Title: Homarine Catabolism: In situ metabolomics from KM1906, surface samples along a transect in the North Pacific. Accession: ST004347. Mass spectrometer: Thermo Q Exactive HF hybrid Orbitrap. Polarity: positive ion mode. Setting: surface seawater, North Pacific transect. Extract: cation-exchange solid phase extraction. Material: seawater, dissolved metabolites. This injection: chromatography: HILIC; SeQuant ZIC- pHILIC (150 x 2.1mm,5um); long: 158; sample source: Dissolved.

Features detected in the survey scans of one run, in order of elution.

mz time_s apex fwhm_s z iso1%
298.959 1074 3.3e4 12 - -
366.911 1074 2.9e4 14 - -
602.747 1074 2.9e4 13 - -
302.991 1074 1.8e4 21 - -
808.631 1074 1.8e4 12 - -
384.830 1075 2.9e4 22 - -
624.728 1075 2.8e4 14 - -
289.248 1075 1.5e4 16 - -
347.879 1077 7.0e4 20 - -
640.786 1077 2.8e4 11 - -
520.355 1077 2.1e4 18 - -
480.818 1077 1.8e4 15 - -
111.039 1077 1.7e4 11 - -
320.929 1077 1.5e4 16 - -
662.769 1078 1.9e4 24 - -
185.117 1078 1.5e4 11 - -
381.854 1080 2.2e4 21 - -
125.108 1081 1.4e4 19 - -
211.169 1082 1.5e4 8 - -
153.077 1084 1.6e4 55 - -
115.076 1084 1.5e4 80 - -
124.043 1086 2.1e4 21 - -
500.891 1086 1.7e4 29 - -
474.894 1087 5.8e4 166 - -
362.929 1088 2.3e4 14 - -
476.891 1088 1.6e4 9 - -
381.881 1088 1.5e4 17 - -
128.082 1088 1.5e4 7 - -
202.144 1090 1.4e4 6 - -
206.140 1091 1.4e4 14 - -
600.849 1092 1.6e4 41 - -
216.160 1094 1.7e4 35 - -
84.058 1096 1.7e4 18 - -
123.117 1096 1.5e4 60 - -
390.964 1100 2.6e4 64 - -
440.906 1100 1.8e4 116 - -
117.066 1100 1.4e4 28 - -
359.881 1101 6.6e4 12 - -
386.818 1101 6.5e4 13 - -
392.960 1101 2.3e4 106 - -
442.814 1101 1.8e4 13 - -
420.832 1101 1.7e4 9 - -
464.796 1101 1.6e4 7 - -
415.877 1101 1.5e4 9 - -
89.060 1101 1.5e4 97 - -
387.912 1102 2.5e4 7 - -
462.854 1102 2.2e4 11 - -
173.081 1102 1.5e4 58 - -
416.374 1102 1.4e4 38 - -
408.801 1103 2.7e4 11 - -
93.045 1103 1.4e4 21 - -
82.053 1103 1.4e4 21 - -
77.039 1104 3.3e4 10 - -
399.846 1105 1.7e4 12 - -
209.154 1105 1.6e4 31 - -
456.883 1106 2.0e4 52 - -
107.086 1107 1.8e4 274 - -
323.910 1107 1.6e4 66 - -
333.056 1107 1.4e4 32 - -
582.839 1108 1.6e4 32 - -
217.950 1109 1.7e4 34 - -
124.041 1111 2.5e4 86 - -
480.862 1111 1.7e4 9 - -
179.064 1112 1.8e4 20 - -
504.862 1112 1.4e4 38 - -
213.077 1113 1.9e4 25 - -
86.097 1113 1.8e4 58 - -
380.899 1113 1.7e4 23 - -
175.119 1114 3.4e4 33 - -
70.041 1115 1.7e4 17 - -
135.067 1115 1.7e4 43 - -
179.010 1115 1.6e4 35 - -
120.072 1115 1.5e4 15 - -
72.045 1115 1.5e4 129 - -
373.947 1115 1.5e4 34 - -
137.057 1115 1.5e4 10 - -
552.871 1116 1.9e4 84 - -
300.928 1116 1.7e4 90 - -
435.951 1116 1.6e4 37 - -
252.046 1116 1.5e4 20 - -
77.039 1117 4.3e4 34 - -
97.051 1117 1.4e4 22 - -
522.872 1118 2.1e4 37 - -
174.113 1118 1.4e4 44 - -
143.011 1118 1.4e4 56 - -
100.051 1119 1.9e4 169 - -
188.948 1120 2.1e4 32 - -
156.077 1120 1.6e4 13 - -
139.075 1120 1.5e4 97 - -
182.027 1120 1.4e4 35 - -
395.920 1121 3.6e4 99 - -
274.936 1121 2.1e4 49 - -
165.068 1121 2.0e4 77 - -
252.144 1121 1.5e4 6 - -
73.077 1124 1.7e4 42 - -
171.102 1124 1.6e4 28 - -
125.108 1124 1.6e4 27 - -
141.051 1125 5.6e4 96 - -
163.033 1126 1.5e4 10 - -
261.121 1126 1.5e4 18 - -
178.903 1126 1.4e4 8 - -
229.199 1127 1.5e4 33 - -
457.880 1128 2.7e4 49 - -
127.087 1128 2.1e4 144 - -
164.971 1128 1.7e4 56 - -
421.873 1128 1.6e4 18 - -
227.250 1130 1.6e4 16 - -
210.196 1130 1.5e4 55 - -
504.862 1130 1.4e4 14 - -
136.950 1131 5.2e4 58 - -
424.264 1131 1.8e4 66 - -
214.906 1131 1.7e4 48 - -
314.886 1131 1.5e4 13 - -
480.860 1132 1.8e4 23 - -
94.046 1134 1.6e4 20 - -
462.147 1134 1.6e4 56 - -
143.011 1134 1.5e4 51 - -
381.880 1135 1.9e4 36 - -
179.010 1135 1.5e4 11 - -
139.988 1136 3.4e4 84 - -
397.916 1137 3.6e4 81 - -
232.114 1137 1.7e4 21 - -
234.116 1137 1.4e4 22 - -
473.897 1139 2.0e4 31 - -
207.018 1139 1.8e4 94 - -
164.971 1139 1.8e4 21 - -
110.060 1139 1.6e4 48 - -
304.248 1139 1.5e4 23 - -
104.107 1139 1.5e4 91 - -
166.050 1139 1.4e4 33 - -
249.185 1139 1.6e4 35 - -
174.113 1139 1.5e4 10 - -
261.121 1140 1.5e4 6 - -
158.118 1141 1.6e4 46 - -
97.051 1142 2.2e4 8 - -
70.041 1142 1.8e4 19 - -
600.849 1142 1.8e4 16 - -
128.082 1142 1.6e4 70 - -
423.869 1142 1.4e4 12 - -
226.053 1143 5.1e4 239 - -
96.056 1143 4.6e4 14 - -
404.859 1143 1.9e4 51 - -
211.097 1143 1.7e4 51 - -
84.081 1143 1.5e4 14 - -
380.859 1143 1.4e4 8 - -
85.051 1144 3.7e4 10 - -
137.057 1144 2.1e4 7 - -
63.064 1144 1.5e4 28 - -
113.046 1145 1.4e4 11 - -
72.045 1146 1.7e4 101 - -
188.128 1147 1.7e4 77 - -
120.024 1147 1.6e4 35 - -
87.067 1147 1.6e4 19 - -
163.033 1147 1.5e4 8 - -
399.027 1147 1.4e4 30 - -
256.984 1147 1.4e4 46 - -
93.022 1148 7.2e4 208 - -
398.913 1148 2.2e4 74 - -
174.113 1148 1.6e4 14 - -
159.022 1148 1.5e4 18 - -
77.039 1149 4.9e4 23 - -
313.996 1149 2.2e4 70 - -
309.041 1149 2.1e4 21 - -
111.081 1149 1.5e4 35 - -
210.197 1150 1.7e4 53 - -
289.248 1150 1.4e4 12 - -
186.185 1151 2.1e4 96 - -
475.894 1151 2.0e4 24 - -
159.149 1151 1.7e4 26 - -
582.839 1151 1.6e4 51 - -
156.077 1151 1.4e4 18 - -
141.051 1152 6.1e4 27 - -
335.978 1152 2.1e4 18 - -
198.149 1152 2.0e4 138 - -
227.247 1152 1.6e4 28 - -
170.118 1152 1.5e4 26 - -
338.870 1153 2.1e4 51 - -
379.901 1153 1.9e4 33 - -
420.332 1153 1.8e4 128 - -
211.097 1153 1.8e4 7 - -
124.004 1153 1.7e4 13 - -
421.873 1153 1.6e4 19 - -
136.950 1153 5.7e4 16 - -
125.082 1153 1.8e4 26 - -
412.889 1153 1.6e4 7 - -
122.060 1153 1.5e4 45 - -
240.142 1154 1.6e4 58 - -
173.081 1155 1.5e4 27 - -
75.094 1156 1.6e4 21 - -
101.035 1157 1.6e4 67 - -
89.080 1158 2.5e4 25 - -
153.091 1158 2.0e4 51 - -
195.122 1158 1.7e4 32 - -
340.882 1158 1.6e4 7 - -
469.939 1159 3.2e4 43 - -
172.116 1159 1.8e4 39 - -
218.984 1159 1.8e4 78 - -
316.189 1159 1.7e4 11 - -
300.977 1159 1.6e4 14 - -
232.114 1159 1.6e4 12 - -
